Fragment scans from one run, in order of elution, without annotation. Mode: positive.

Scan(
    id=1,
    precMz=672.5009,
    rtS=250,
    mass=[133.0651, 133.0881, 147.1159, 161.1300, 177.0909, 184.0726, 221.1187, 259.2432, 281.0510, 287.1191, 367.3360, 368.1669, 369.3518, 383.3389, 385.3484, 459.2633, 467.3725, 479.3659, 493.3884, 547.0226, 637.4666, 655.3146, 655.4002, 655.4554, 655.4951, 672.5008],
    i=[20, 10, 17, 11, 210, 22, 9, 7, 7, 6, 8, 7, 196, 7, 13, 47, 13, 9, 22, 15, 27, 9, 11, 53, 15, 999]
)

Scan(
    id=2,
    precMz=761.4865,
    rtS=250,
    mass=[179.1063, 219.1746, 688.3923, 743.5397, 744.4567, 761.4848],
    i=[47, 819, 34, 49, 105, 999]
)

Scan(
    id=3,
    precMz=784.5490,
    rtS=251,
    mass=[184.0737, 367.3370, 383.3324, 393.2946, 394.3014, 413.2647, 414.2686, 766.5392, 784.5540],
    i=[205, 40, 36, 102, 68, 32, 52, 856, 999]
)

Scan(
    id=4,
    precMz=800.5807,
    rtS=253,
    mass=[184.0731, 391.2857, 392.2873, 393.2909, 782.5692, 800.5783],
    i=[202, 43, 67, 42, 999, 698]
)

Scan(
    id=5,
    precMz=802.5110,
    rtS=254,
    mass=[184.0727, 185.0777, 367.3371, 369.3513, 383.3335, 619.4913, 743.4852, 784.5734, 785.5670, 799.9635],
    i=[490, 38, 45, 67, 90, 47, 62, 999, 31, 44]
)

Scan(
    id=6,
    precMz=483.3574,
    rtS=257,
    mass=[59.0634, 59.0751, 123.0412, 133.0873, 177.1161, 214.9820, 283.1734, 283.1909, 284.1782, 284.1931, 313.1788, 341.2444, 341.2692, 369.2437, 423.3295, 425.3046, 425.3316, 465.3460, 483.3570],
    i=[95, 31, 11, 44, 14, 37, 71, 17, 30, 34, 54, 9, 19, 117, 63, 272, 68, 55, 999]
)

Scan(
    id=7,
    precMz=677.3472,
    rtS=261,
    mass=[59.0641, 125.0013, 249.0034, 309.0856, 309.1067, 367.3376, 369.3585, 370.3535, 384.3383, 397.3830, 464.3479, 478.3181, 478.3397, 490.2350, 617.1518, 617.1754, 617.1938, 617.2657, 659.4623, 659.5022, 667.9669, 677.3465],
    i=[101, 7, 19, 5, 21, 20, 53, 39, 23, 6, 26, 20, 20, 7, 37, 13, 15, 7, 84, 23, 23, 999]
)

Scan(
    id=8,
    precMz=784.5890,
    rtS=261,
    mass=[184.0733, 367.3352, 369.3517, 383.3330, 749.5303, 766.5361],
    i=[245, 50, 63, 60, 58, 999]
)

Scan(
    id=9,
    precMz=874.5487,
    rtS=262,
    mass=[184.0732, 622.4146, 648.4220, 678.4348, 753.4374, 757.5530, 775.5750, 812.5124, 814.5268, 814.5621, 816.5719, 824.5769, 838.5464, 842.5796, 856.5666, 871.7676],
    i=[584, 32, 57, 46, 39, 51, 44, 933, 83, 35, 287, 38, 110, 45, 999, 35]
)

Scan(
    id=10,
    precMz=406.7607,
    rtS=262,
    mass=[86.0987, 125.0007, 163.0146, 295.1880, 317.1792, 335.1909, 397.7561, 406.7578],
    i=[37, 53, 73, 52, 999, 377, 135, 294]
)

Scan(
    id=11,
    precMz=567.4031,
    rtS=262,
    mass=[383.3300, 567.4011],
    i=[999, 644]
)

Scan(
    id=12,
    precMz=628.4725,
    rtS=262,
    mass=[119.0840, 133.0643, 146.9823, 177.0916, 197.2267, 215.1828, 223.0649, 233.2201, 267.0039, 355.0691, 355.0930, 355.2144, 367.3355, 369.3467, 371.0967, 383.3252, 415.2220, 415.2528, 439.3405, 445.1190, 467.3531, 467.3772, 485.3336, 569.3575, 611.4276, 611.4612, 611.5078, 628.4745],
    i=[19, 17, 13, 214, 14, 14, 30, 15, 24, 93, 16, 120, 40, 133, 107, 59, 15, 39, 15, 33, 16, 44, 37, 257, 173, 36, 18, 999]
)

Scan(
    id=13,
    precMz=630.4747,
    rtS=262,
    mass=[227.0938, 233.2287, 243.2089, 259.2364, 356.0807, 357.0639, 369.3529, 383.3369, 385.3510, 595.4420, 613.4500],
    i=[47, 35, 38, 33, 39, 51, 999, 88, 46, 63, 51]
)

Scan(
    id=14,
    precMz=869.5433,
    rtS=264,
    mass=[184.0737, 185.0790, 462.3756, 479.3992, 686.4981, 701.4506, 796.5303, 796.5760, 809.5323, 811.5656, 833.5922, 833.6168, 837.5773, 848.5864, 851.6000, 860.0730, 869.5475],
    i=[346, 78, 39, 40, 223, 96, 34, 51, 69, 35, 488, 165, 105, 71, 999, 53, 626]
)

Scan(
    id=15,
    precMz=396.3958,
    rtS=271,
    mass=[59.0628, 149.0231, 162.0918, 249.0729, 261.1478, 338.3388, 379.2133, 396.3971],
    i=[999, 265, 52, 46, 55, 88, 142, 360]
)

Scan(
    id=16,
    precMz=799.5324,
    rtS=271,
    mass=[184.0734, 185.0762, 781.5542],
    i=[209, 34, 999]
)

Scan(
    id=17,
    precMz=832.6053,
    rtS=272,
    mass=[184.0732, 219.1750, 369.3512, 383.3292, 391.2900, 425.3069, 436.3077, 442.3401, 495.2674, 756.5535, 759.4457, 774.5648, 782.5699, 797.4852, 797.5685, 800.5782, 806.5791, 814.5327, 814.5795, 829.8758],
    i=[753, 48, 69, 42, 32, 170, 36, 33, 46, 874, 48, 798, 610, 30, 98, 999, 80, 175, 566, 31]
)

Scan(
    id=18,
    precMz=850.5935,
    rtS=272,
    mass=[184.0730, 832.5800, 850.5847],
    i=[144, 788, 999]
)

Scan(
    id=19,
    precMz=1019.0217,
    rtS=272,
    mass=[343.3489, 344.3500, 681.6828, 1019.0153],
    i=[36, 999, 869, 171]
)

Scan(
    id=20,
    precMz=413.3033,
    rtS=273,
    mass=[57.0719, 167.1423, 171.0068, 189.0160, 273.1813, 301.1401, 311.2408, 329.2486, 339.2317, 357.2417, 413.3014],
    i=[35, 48, 7, 12, 21, 87, 7, 12, 105, 162, 999]
)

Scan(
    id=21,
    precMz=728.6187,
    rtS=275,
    mass=[113.1320, 149.0229, 167.0328, 261.1484, 279.1585, 391.2834],
    i=[33, 310, 99, 46, 118, 999]
)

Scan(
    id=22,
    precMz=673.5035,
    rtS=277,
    mass=[184.0720, 185.0791, 243.0997, 305.0993, 335.2222, 336.2290, 338.3389, 369.3521, 370.3578, 371.3498, 383.3287, 450.1689, 478.3249, 605.2802, 611.4280, 613.2144, 615.4059, 637.3083, 638.4400, 638.4767, 655.4300, 655.4788, 655.5040, 656.3047, 656.3444, 656.4222, 671.3186, 673.5112],
    i=[311, 11, 29, 96, 45, 11, 11, 79, 86, 12, 16, 13, 13, 35, 41, 20, 15, 16, 19, 21, 11, 16, 16, 21, 47, 16, 11, 999]
)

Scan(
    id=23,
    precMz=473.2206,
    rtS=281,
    mass=[147.0213, 147.1161, 165.0314, 229.0029, 305.0349, 305.1293, 361.0961, 361.1945, 417.1589, 417.2532, 473.2210],
    i=[103, 35, 42, 49, 33, 41, 82, 116, 999, 82, 500]
)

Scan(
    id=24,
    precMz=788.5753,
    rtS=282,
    mass=[184.0733, 770.5689, 788.5770],
    i=[218, 999, 642]
)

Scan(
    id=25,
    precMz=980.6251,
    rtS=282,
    mass=[621.3093, 643.2906, 950.4292, 980.6297],
    i=[108, 999, 82, 518]
)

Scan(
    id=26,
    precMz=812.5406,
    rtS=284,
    mass=[184.0731, 777.5903, 794.5669, 795.5412, 812.5474],
    i=[126, 7, 244, 7, 999]
)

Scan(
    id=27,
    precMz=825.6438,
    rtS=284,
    mass=[184.0734, 807.5731],
    i=[273, 999]
)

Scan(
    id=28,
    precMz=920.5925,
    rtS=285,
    mass=[341.3039, 621.3090, 625.5179, 885.5502, 920.6033],
    i=[86, 62, 999, 368, 156]
)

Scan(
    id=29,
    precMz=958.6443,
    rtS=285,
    mass=[509.1858, 565.2465, 621.3108, 958.6452],
    i=[80, 109, 999, 532]
)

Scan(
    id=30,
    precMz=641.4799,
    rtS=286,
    mass=[455.1281, 456.1313, 511.1915, 512.1948, 567.2529, 568.2578, 623.3157, 624.3195],
    i=[36, 31, 113, 162, 58, 160, 41, 999]
)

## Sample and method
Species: Rattus norvegicus
Study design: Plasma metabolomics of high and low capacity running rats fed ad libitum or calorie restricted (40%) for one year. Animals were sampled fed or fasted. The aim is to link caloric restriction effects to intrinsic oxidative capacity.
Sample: method: reversed phase LC-QTOF; material: plasma; time: 52 weeks of diet; feeding state: Fed; genotype: high capacity runner; treatment: ad libitum feeding
Title: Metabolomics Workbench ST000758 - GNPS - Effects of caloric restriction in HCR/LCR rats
